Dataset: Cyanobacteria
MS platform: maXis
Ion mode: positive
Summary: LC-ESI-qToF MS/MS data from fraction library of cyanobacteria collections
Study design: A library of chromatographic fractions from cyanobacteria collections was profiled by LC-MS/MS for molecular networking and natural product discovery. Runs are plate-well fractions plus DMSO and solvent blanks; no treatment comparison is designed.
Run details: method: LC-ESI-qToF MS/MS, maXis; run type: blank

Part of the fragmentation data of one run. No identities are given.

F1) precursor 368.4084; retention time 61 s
108.8911: 34 | 135.0002: 36 | 161.1292: 32 | 299.7440: 41 | 301.2092: 50 | 324.3290: 99 | 325.2131: 47 | 325.3309: 100 | 351.6908: 39 | 366.1438: 50

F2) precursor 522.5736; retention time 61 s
184.8882: 45 | 226.9514: 60 | 270.3121: 100 | 314.1822: 48 | 320.8643: 61 | 339.9086: 47 | 499.2649: 48 | 518.0307: 64 | 520.4546: 54 | 520.5776: 97

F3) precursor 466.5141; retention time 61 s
133.9847: 66 | 156.9803: 67 | 214.8917: 62 | 226.9522: 100 | 242.2829: 94 | 265.9725: 65 | 408.4139: 61 | 430.1822: 61 | 440.8979: 68 | 444.4194: 61

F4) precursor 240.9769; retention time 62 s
97.9947: 4 | 161.9867: 3 | 162.9739: 100 | 164.9700: 10 | 173.9924: 4 | 180.9842: 18 | 182.0672: 4 | 197.9197: 5 | 204.0791: 4 | 239.1004: 4

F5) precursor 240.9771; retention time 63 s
46.0615: 6 | 153.9135: 6 | 154.9944: 5 | 158.9590: 7 | 162.9743: 100 | 164.9747: 12 | 180.9845: 29 | 181.9962: 5 | 184.0546: 6 | 187.0856: 5

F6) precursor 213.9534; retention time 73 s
97.9959: 12 | 98.9863: 11 | 107.0003: 23 | 108.9971: 9 | 137.0021: 100 | 138.0007: 30 | 146.0072: 61 | 147.0077: 14 | 176.0075: 20 | 177.0064: 14

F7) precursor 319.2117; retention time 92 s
134.9980: 11 | 162.9743: 100 | 164.9686: 15 | 173.9401: 8 | 180.9857: 29 | 182.9816: 9 | 240.7764: 8 | 240.9891: 58 | 241.9884: 10 | 242.9834: 8

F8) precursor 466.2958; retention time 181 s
227.1403: 8 | 319.2418: 8 | 337.2520: 22 | 338.2589: 6 | 412.2842: 100 | 413.2892: 34 | 430.2945: 55 | 431.2996: 15 | 448.3059: 12 | 449.3036: 6

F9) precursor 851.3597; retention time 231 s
226.9508: 4 | 437.1919: 100 | 438.2007: 19 | 439.1996: 12 | 440.7264: 4 | 455.2079: 4 | 652.7589: 4 | 723.7007: 5 | 742.3602: 4 | 795.3012: 4

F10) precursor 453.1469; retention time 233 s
214.9148: 74 | 277.8946: 97 | 299.0686: 74 | 329.1727: 72 | 371.1015: 100 | 375.9441: 79 | 424.0450: 78 | 449.7041: 79 | 450.2445: 72 | 450.7599: 76

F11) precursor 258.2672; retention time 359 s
133.0646: 30 | 165.1656: 34 | 179.9639: 44 | 187.0443: 31 | 193.0500: 38 | 206.9089: 31 | 214.9206: 29 | 226.1477: 32 | 231.1311: 33 | 256.2989: 100

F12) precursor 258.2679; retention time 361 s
101.9503: 30 | 181.0799: 28 | 195.1710: 25 | 197.9753: 26 | 202.0141: 33 | 218.0037: 25 | 224.9579: 32 | 227.0763: 28 | 255.2129: 32 | 256.2996: 100

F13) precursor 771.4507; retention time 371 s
200.9521: 58 | 226.9498: 87 | 288.9271: 100 | 294.9527: 62 | 351.2202: 46 | 494.8094: 48 | 697.2827: 51 | 702.8698: 44 | 752.4413: 48 | 753.9598: 60

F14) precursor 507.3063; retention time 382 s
115.1121: 41 | 171.0645: 37 | 186.9272: 35 | 199.0884: 32 | 200.0952: 38 | 224.9251: 31 | 295.9172: 29 | 328.1838: 30 | 352.9153: 30 | 421.2139: 100

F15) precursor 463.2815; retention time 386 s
188.7711: 46 | 199.0970: 54 | 215.1042: 52 | 262.9109: 44 | 324.9001: 44 | 337.1632: 100 | 337.1896: 46 | 390.3648: 46 | 419.1897: 58 | 432.0282: 48

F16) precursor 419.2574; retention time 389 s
215.8961: 61 | 218.0891: 60 | 243.1284: 65 | 292.9565: 65 | 305.0698: 65 | 313.1841: 74 | 343.9145: 69 | 370.1703: 61 | 395.1691: 66 | 417.2582: 100

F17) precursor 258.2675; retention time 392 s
103.0727: 54 | 133.0691: 63 | 178.9491: 54 | 200.9294: 58 | 219.1159: 84 | 236.9155: 71 | 238.1937: 65 | 246.8884: 66 | 256.1613: 61 | 256.2636: 100

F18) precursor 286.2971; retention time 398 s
134.1113: 58 | 148.1268: 78 | 161.9106: 67 | 175.9878: 68 | 194.0219: 64 | 220.9317: 100 | 244.1972: 67 | 253.1920: 78 | 270.1873: 62 | 270.9548: 66

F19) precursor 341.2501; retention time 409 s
174.0316: 27 | 180.9516: 28 | 207.1022: 33 | 214.9177: 29 | 267.0508: 40 | 299.9021: 33 | 301.1131: 37 | 323.3205: 40 | 339.1920: 29 | 339.2543: 100

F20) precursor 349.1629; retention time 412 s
109.0677: 64 | 158.0393: 56 | 235.0693: 67 | 270.3215: 89 | 278.0973: 55 | 282.9105: 97 | 286.3184: 100 | 308.9059: 55 | 312.9346: 69 | 347.1372: 73

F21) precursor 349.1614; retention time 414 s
264.8990: 66 | 270.3099: 100 | 282.9070: 62 | 288.9171: 70 | 303.8615: 58 | 305.1012: 68 | 309.2102: 57 | 320.9167: 62 | 347.1779: 58 | 347.2632: 57

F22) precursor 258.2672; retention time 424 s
105.0132: 66 | 155.1077: 71 | 168.1327: 63 | 192.1078: 61 | 214.8035: 58 | 216.1268: 68 | 218.9801: 63 | 221.8521: 58 | 248.8086: 71 | 256.3002: 100

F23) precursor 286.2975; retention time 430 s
139.1452: 22 | 162.9658: 19 | 171.8437: 17 | 181.1632: 22 | 204.9812: 20 | 220.9375: 19 | 259.8732: 21 | 268.2995: 37 | 284.2920: 29 | 284.3312: 100

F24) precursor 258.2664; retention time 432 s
155.1130: 61 | 160.9244: 54 | 179.9607: 100 | 188.9799: 84 | 189.1653: 58 | 232.0428: 58 | 233.0170: 75 | 234.0632: 58 | 240.2048: 58 | 256.2639: 76

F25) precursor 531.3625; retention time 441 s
157.1022: 79 | 415.2224: 91 | 420.9030: 80 | 421.7037: 88 | 459.3011: 84 | 461.3593: 82 | 462.8781: 80 | 497.8286: 84 | 519.0721: 100 | 529.5945: 80

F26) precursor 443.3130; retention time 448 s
133.0830: 46 | 170.9291: 56 | 226.9476: 38 | 284.9659: 37 | 329.1619: 49 | 359.1079: 43 | 393.7504: 44 | 401.1620: 42 | 403.2015: 43 | 441.2695: 100

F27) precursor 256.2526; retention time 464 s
179.0448: 69 | 197.1276: 100 | 202.9117: 97 | 203.1442: 68 | 203.9279: 74 | 205.0060: 82 | 209.1793: 73 | 214.9261: 94 | 215.1976: 73 | 254.1742: 81

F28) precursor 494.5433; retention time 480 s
220.9327: 21 | 267.2255: 17 | 288.9206: 100 | 292.9147: 18 | 318.1831: 21 | 379.2299: 17 | 418.8464: 19 | 446.2652: 17 | 477.7755: 18 | 492.8352: 17

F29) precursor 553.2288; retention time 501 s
129.9881: 89 | 133.0647: 100 | 226.9478: 85 | 280.8821: 81 | 282.9807: 85 | 288.9281: 81 | 294.9428: 91 | 435.9763: 83 | 486.8672: 85 | 489.8817: 83

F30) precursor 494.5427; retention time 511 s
162.0750: 40 | 226.9496: 92 | 242.8584: 38 | 270.3180: 72 | 275.0187: 42 | 288.9200: 100 | 362.9153: 52 | 406.2399: 43 | 430.2761: 36 | 455.3131: 36

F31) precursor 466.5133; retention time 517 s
214.2586: 85 | 278.8074: 100 | 317.3325: 85 | 330.9295: 100 | 363.9815: 85 | 398.9005: 100 | 427.3171: 83 | 451.3891: 89 | 463.7260: 89 | 464.2846: 98

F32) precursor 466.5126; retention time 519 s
95.0868: 80 | 158.9686: 89 | 226.9534: 95 | 244.9751: 89 | 294.9559: 95 | 308.8599: 75 | 355.1734: 77 | 358.8097: 93 | 383.1516: 82 | 463.2807: 100

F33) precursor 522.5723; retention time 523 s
177.1169: 84 | 184.8894: 86 | 282.0653: 84 | 302.8248: 72 | 308.8670: 100 | 327.1859: 75 | 398.9047: 70 | 489.3306: 90 | 518.8364: 93 | 520.5840: 70

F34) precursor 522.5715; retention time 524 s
196.8876: 71 | 247.8901: 55 | 268.2966: 62 | 406.8822: 83 | 417.9400: 70 | 492.9031: 59 | 514.8638: 64 | 519.3442: 59 | 520.3743: 59 | 520.5751: 100

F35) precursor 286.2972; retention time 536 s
102.0849: 4 | 129.8719: 3 | 165.0605: 3 | 198.7852: 4 | 199.8585: 3 | 210.7537: 3 | 214.1302: 3 | 220.9314: 7 | 284.2941: 100 | 284.3324: 7

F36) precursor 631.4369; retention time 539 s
158.9649: 25 | 226.9539: 93 | 227.9623: 18 | 288.9204: 27 | 362.9277: 100 | 424.8972: 80 | 430.9153: 89 | 492.8837: 36 | 498.9042: 30 | 629.4603: 79

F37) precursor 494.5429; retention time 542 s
90.9791: 49 | 133.0898: 47 | 220.9327: 53 | 226.9533: 76 | 242.2831: 46 | 288.9220: 100 | 433.2290: 49 | 453.8070: 47 | 463.7821: 51 | 487.3119: 47

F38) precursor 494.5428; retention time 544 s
185.2197: 41 | 226.9533: 100 | 263.0944: 40 | 270.3136: 49 | 288.9191: 52 | 290.9301: 41 | 437.1025: 44 | 441.9174: 41 | 479.4141: 41 | 492.4039: 42

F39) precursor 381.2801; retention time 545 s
109.1027: 98 | 131.0882: 72 | 158.9985: 76 | 297.8749: 84 | 298.0845: 71 | 305.1492: 76 | 337.2880: 79 | 338.7773: 100 | 363.2563: 95 | 379.2073: 71

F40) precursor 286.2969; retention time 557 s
111.1222: 54 | 137.1310: 65 | 144.9848: 75 | 220.9402: 49 | 266.8293: 67 | 266.9106: 53 | 284.0524: 58 | 284.1687: 67 | 284.2969: 62 | 284.3296: 100

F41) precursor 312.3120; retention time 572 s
134.9671: 53 | 151.0739: 47 | 158.9611: 100 | 247.2410: 51 | 255.1707: 52 | 261.2211: 49 | 295.1942: 49 | 309.1303: 72 | 309.1982: 48 | 310.2959: 49

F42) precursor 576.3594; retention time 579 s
142.9380: 50 | 226.9539: 46 | 232.1274: 59 | 438.3627: 46 | 439.7639: 56 | 446.7991: 50 | 504.7962: 53 | 540.3411: 51 | 573.3986: 100 | 574.4197: 48

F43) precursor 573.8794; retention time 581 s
165.0141: 100 | 173.1524: 90 | 220.9395: 98 | 226.9559: 72 | 262.0645: 78 | 297.8707: 74 | 439.2529: 93 | 530.6830: 79 | 565.3983: 88 | 572.3380: 98

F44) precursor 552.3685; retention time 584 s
195.0455: 42 | 226.9519: 37 | 323.2479: 37 | 358.2662: 40 | 380.2772: 41 | 419.6943: 39 | 462.8213: 38 | 472.2757: 51 | 543.8864: 44 | 550.6295: 100

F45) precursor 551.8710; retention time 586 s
229.1681: 66 | 243.1836: 100 | 272.1906: 56 | 281.9062: 58 | 359.2730: 64 | 504.7523: 58 | 513.3782: 56 | 542.9033: 63 | 543.3578: 84 | 543.8822: 79

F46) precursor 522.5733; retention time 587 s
97.1019: 44 | 144.0754: 42 | 185.1352: 46 | 195.1790: 42 | 270.3154: 99 | 320.8623: 43 | 337.1195: 44 | 417.7436: 47 | 458.4887: 69 | 520.5811: 100

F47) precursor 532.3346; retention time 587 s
184.9078: 97 | 288.9296: 87 | 392.2419: 100 | 395.7340: 75 | 429.2768: 75 | 465.2135: 89 | 482.2670: 74 | 499.2849: 77 | 521.8904: 87 | 529.8076: 97

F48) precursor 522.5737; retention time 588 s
133.0872: 30 | 185.1462: 33 | 321.8541: 37 | 429.4585: 33 | 453.1746: 37 | 456.8340: 40 | 502.4951: 30 | 518.3141: 30 | 520.5825: 100 | 520.6398: 30

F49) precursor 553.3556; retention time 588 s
139.0392: 46 | 226.9500: 73 | 243.1682: 48 | 283.0367: 53 | 494.5869: 57 | 542.9032: 56 | 543.8754: 49 | 550.6255: 81 | 551.3539: 100 | 551.4103: 67

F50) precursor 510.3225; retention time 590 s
210.1167: 9 | 226.9478: 11 | 308.8895: 9 | 371.1666: 9 | 373.2244: 9 | 397.2220: 11 | 499.3578: 18 | 507.8663: 14 | 508.3643: 13 | 508.5800: 100

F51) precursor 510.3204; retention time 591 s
166.0846: 6 | 224.8827: 8 | 254.1419: 7 | 256.2642: 6 | 373.7173: 8 | 439.1521: 9 | 499.3477: 12 | 499.8629: 6 | 500.3436: 8 | 508.5789: 100

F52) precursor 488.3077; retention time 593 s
107.9686: 64 | 226.9498: 60 | 351.7084: 61 | 351.8241: 52 | 353.9177: 64 | 477.8330: 61 | 485.2879: 100 | 486.2810: 71 | 486.3875: 57 | 486.4944: 64

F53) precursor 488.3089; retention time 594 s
210.1102: 49 | 226.9534: 59 | 232.1335: 55 | 307.8534: 74 | 310.8813: 52 | 351.1989: 100 | 359.1792: 59 | 477.3463: 57 | 477.8242: 55 | 486.5012: 80

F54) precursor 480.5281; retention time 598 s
167.0764: 76 | 225.8721: 65 | 226.9562: 59 | 230.0579: 70 | 256.2950: 100 | 363.3361: 56 | 411.2249: 68 | 421.4214: 57 | 441.3021: 54 | 477.2677: 54

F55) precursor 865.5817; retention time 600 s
226.9529: 100 | 288.9247: 31 | 318.8981: 33 | 363.9248: 33 | 438.2309: 32 | 490.8860: 33 | 559.5337: 36 | 631.4417: 32 | 660.7972: 49 | 861.6889: 31

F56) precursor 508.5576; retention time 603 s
243.1249: 48 | 256.3083: 47 | 306.9039: 100 | 322.6903: 49 | 371.1631: 97 | 379.7772: 55 | 433.1372: 52 | 451.7990: 50 | 467.3451: 48 | 506.5647: 64

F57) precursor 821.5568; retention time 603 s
158.9684: 85 | 177.1140: 76 | 263.1262: 82 | 463.7342: 74 | 510.4335: 79 | 522.6050: 100 | 525.3247: 68 | 591.4954: 88 | 817.5162: 71 | 818.5094: 71

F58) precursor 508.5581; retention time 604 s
126.8394: 63 | 158.9684: 54 | 226.9603: 54 | 270.3141: 54 | 306.8915: 100 | 307.8950: 51 | 321.2904: 53 | 395.1844: 53 | 492.5551: 57 | 505.2669: 63

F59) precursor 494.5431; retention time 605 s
226.9539: 100 | 242.2817: 36 | 249.0633: 20 | 265.1448: 27 | 267.3045: 22 | 270.3169: 43 | 271.3107: 23 | 328.1115: 20 | 484.8632: 21 | 492.5466: 32

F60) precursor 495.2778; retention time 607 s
185.1462: 17 | 226.9512: 100 | 270.3122: 18 | 291.8941: 14 | 294.9464: 13 | 362.9266: 23 | 404.7726: 16 | 405.3774: 14 | 492.5541: 45 | 493.5550: 17
